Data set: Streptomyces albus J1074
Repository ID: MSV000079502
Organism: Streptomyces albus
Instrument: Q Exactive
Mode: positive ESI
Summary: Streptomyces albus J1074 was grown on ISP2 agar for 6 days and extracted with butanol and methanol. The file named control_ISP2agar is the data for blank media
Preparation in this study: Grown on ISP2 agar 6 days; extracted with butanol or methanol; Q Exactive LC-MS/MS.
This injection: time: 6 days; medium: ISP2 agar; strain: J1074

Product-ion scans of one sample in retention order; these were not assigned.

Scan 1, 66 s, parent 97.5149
86.007/100  88.953/8  90.948/44

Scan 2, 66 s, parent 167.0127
84.960/100  102.971/7  121.085/16  125.987/9  143.966/5  143.975/6  143.998/3  149.023/18

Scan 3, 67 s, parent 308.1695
116.966/25  130.982/5  171.013/14  173.029/63  185.029/6  187.044/13  199.044/6  209.065/15  211.080/14  227.076/16  229.091/68  241.091/5  243.107/29  251.112/20  255.107/6  281.122/6  283.138/19  285.154/100

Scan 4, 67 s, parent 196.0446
80.946/7  98.956/11  116.966/100  130.982/4  139.982/11  153.998/4  171.013/6  173.029/40

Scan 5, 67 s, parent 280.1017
116.966/23  126.951/10  144.961/100  201.024/24  257.086/7

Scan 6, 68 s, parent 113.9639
90.948/100  96.081/3  108.959/7  113.964/59

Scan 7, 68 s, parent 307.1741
115.970/23  129.986/3  170.017/10  171.033/7  172.032/51  186.048/11  194.943/19  208.069/11  210.084/14  226.079/10  228.095/63  242.111/23  250.116/19  282.142/16  284.158/100

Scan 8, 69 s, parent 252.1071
80.946/5  98.956/9  116.966/89  130.982/11  136.062/4  142.982/6  155.018/4  171.013/22  173.029/92  185.029/6  187.044/17  195.049/6  199.044/6  209.065/8  225.060/4  227.076/18  229.091/100

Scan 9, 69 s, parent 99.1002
80.946/40  81.070/65  87.005/100  88.005/63  90.948/15  96.010/7  97.010/15

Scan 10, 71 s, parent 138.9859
93.053/4  97.960/4  115.970/33  116.972/3  121.029/13  121.048/100  138.986/22

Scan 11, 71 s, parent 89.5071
87.005/100  87.506/3

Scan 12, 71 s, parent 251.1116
97.960/4  114.971/10  115.970/96  129.986/8  137.046/4  141.986/3  152.047/12  170.017/22  171.033/7  172.032/100  184.033/7  186.048/22  194.053/7  194.944/15  198.048/3  208.069/7  226.080/18  228.095/100

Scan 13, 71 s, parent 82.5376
80.035/100

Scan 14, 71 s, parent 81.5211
81.018/100  81.071/100

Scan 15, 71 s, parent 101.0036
82.943/5  83.050/100  89.002/45  98.008/10

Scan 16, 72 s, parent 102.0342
84.053/12  85.029/12  88.024/47  90.001/11  97.008/100

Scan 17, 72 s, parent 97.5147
86.007/100  88.953/5  90.948/37

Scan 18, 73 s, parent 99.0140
80.946/18  81.070/32  87.005/100  88.005/23  90.948/13  96.010/5  97.010/8

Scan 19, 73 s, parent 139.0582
93.053/4  97.960/3  115.970/26  116.972/3  121.048/100

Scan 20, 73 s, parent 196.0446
80.946/8  98.956/11  116.966/100  130.982/4  139.982/13  153.998/4  171.013/5  173.029/41

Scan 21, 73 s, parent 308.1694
116.966/23  130.982/5  171.013/13  173.029/56  185.029/4  187.044/11  199.044/5  209.065/15  211.080/13  227.076/14  229.091/66  241.091/5  243.107/26  251.112/16  255.107/5  281.123/6  283.138/18  285.154/100

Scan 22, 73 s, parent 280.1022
116.966/23  126.951/10  144.961/100  201.023/26  257.086/7

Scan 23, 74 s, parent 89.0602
87.005/100

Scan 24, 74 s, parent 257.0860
116.967/24  126.951/9  140.068/42  144.961/100  200.918/4  201.023/15  228.913/3  257.086/4

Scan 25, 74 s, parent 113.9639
90.948/100  91.058/3  108.958/7  113.964/59

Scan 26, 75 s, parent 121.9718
80.946/92  98.956/23  116.966/100

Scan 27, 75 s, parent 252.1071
80.946/4  98.956/6  116.966/85  130.982/11  136.062/8  142.982/5  155.018/4  171.013/21  172.994/4  173.029/89  185.029/6  187.044/19  195.049/6  199.044/6  209.065/6  225.060/4  227.075/19  229.091/100

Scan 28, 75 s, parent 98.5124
80.946/20  87.005/100  90.948/5

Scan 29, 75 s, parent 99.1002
80.946/83  81.070/74  87.005/100  88.005/77  90.948/12  97.010/25

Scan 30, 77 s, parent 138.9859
93.053/3  97.960/6  115.970/45  116.972/4  121.048/100  138.986/33

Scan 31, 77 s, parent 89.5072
87.005/100

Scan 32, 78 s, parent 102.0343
84.053/6  85.029/6  88.024/10  90.001/9  91.001/7  97.008/100

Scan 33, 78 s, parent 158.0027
97.008/27  106.992/87  111.969/8  125.003/100  158.003/6

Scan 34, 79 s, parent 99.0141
80.946/34  81.070/31  87.005/100  88.005/26  90.948/12  96.010/5  97.010/6

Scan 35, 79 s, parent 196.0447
80.946/7  98.956/11  116.966/100  130.982/4  139.982/12  153.998/4  171.013/5  173.029/38

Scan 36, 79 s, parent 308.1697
116.966/26  142.982/4  171.013/14  173.029/58  185.029/3  187.044/9  209.065/17  211.081/13  227.075/18  229.091/64  241.090/3  243.107/28  251.111/16  255.107/7  281.123/4  283.138/22  285.154/100  285.186/3

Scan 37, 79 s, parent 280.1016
116.966/23  126.950/10  144.961/100  149.023/6  150.027/5  200.918/7  201.023/26  228.913/8  257.086/7

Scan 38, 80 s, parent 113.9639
90.948/100  91.058/4  108.959/7  113.964/60

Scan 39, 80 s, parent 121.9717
80.946/88  98.956/23  116.966/100

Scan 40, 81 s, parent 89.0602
87.005/100

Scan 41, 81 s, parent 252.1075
98.956/6  116.966/88  130.982/13  136.062/23  142.982/5  144.961/5  171.013/25  172.993/7  173.029/95  185.029/8  187.044/18  195.050/6  199.045/5  200.919/6  209.065/8  227.075/19  228.913/8  229.091/100

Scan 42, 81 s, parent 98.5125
80.946/20  81.070/4  87.005/100  90.948/8  96.010/8

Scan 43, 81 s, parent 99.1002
80.946/100  81.070/66  87.005/95  88.005/64  90.948/9  97.010/14

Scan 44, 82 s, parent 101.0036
80.946/3  82.942/12  83.050/100  89.002/41  98.008/10

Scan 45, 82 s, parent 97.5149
86.007/100  88.953/7  90.948/23

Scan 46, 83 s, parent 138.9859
93.053/3  97.960/10  115.970/67  116.972/5  121.029/13  121.048/100  138.986/51

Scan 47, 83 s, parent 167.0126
84.960/100  102.970/8  107.086/5  115.970/7  121.084/9  125.986/9  138.986/4  141.986/5  143.966/6  143.975/11  144.000/5  149.023/15

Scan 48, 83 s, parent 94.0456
80.035/20  82.014/100  94.042/13

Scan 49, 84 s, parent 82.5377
80.035/100  80.058/12

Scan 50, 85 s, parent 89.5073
87.005/100

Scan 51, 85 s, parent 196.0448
80.946/7  98.956/9  116.966/100  130.982/4  139.982/12  153.998/4  171.013/6  173.029/39

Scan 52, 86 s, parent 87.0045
87.005/100  87.045/64  87.081/3  87.092/5

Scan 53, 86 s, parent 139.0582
93.053/4  97.960/12  115.970/88  116.972/5  121.048/100

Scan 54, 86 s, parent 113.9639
90.948/100  91.058/4  96.081/4  108.959/8  113.964/58

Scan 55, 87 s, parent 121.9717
80.946/100  98.956/22  116.966/100

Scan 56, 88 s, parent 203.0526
84.960/6  91.935/3  105.070/4  120.059/3  128.952/4  129.071/3  147.116/5  161.129/4  175.064/4  197.940/5  203.053/100

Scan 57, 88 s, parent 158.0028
97.008/28  102.092/5  106.992/87  111.969/9  125.003/100  158.002/5

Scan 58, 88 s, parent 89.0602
87.005/100

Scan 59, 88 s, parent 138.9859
93.053/4  97.960/11  115.970/90  116.972/5  121.029/17  121.048/100  138.986/62

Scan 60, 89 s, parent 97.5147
86.007/100  87.945/4  88.953/14  90.948/28

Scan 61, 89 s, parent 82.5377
80.035/100  80.536/12

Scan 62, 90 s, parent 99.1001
80.946/76  81.070/62  87.005/100  88.005/71  90.948/16  96.010/7  97.010/22

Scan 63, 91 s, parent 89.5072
87.005/100

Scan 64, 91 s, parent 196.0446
80.946/5  98.956/8  116.966/100  130.982/4  139.982/11  153.998/4  171.013/5  173.029/36

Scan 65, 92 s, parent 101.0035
82.942/9  83.050/100  89.002/39  90.001/4  98.007/17

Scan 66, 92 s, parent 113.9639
90.948/100  91.058/4  108.959/6  113.964/59

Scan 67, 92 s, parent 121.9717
80.946/94  98.956/23  116.966/100

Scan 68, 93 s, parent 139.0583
83.050/3  93.053/3  93.070/4  97.960/12  114.971/3  115.970/100  116.973/5  121.029/15  121.048/95

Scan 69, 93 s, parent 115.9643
84.961/6  88.076/8  90.948/5  92.948/40  93.037/100  97.960/6  107.016/5  113.964/12  115.963/68

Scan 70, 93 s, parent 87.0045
85.007/2  87.005/100

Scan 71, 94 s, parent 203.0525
84.960/6  92.066/4  108.020/4  175.064/5  203.053/100

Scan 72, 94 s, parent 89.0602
87.005/100

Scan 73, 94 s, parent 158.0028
97.008/28  102.091/7  106.992/93  111.968/8  125.003/100  158.003/6

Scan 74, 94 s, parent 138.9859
93.053/4  93.070/4  97.960/14  114.971/3  115.970/100  116.972/6  121.029/17  121.048/92  138.986/72
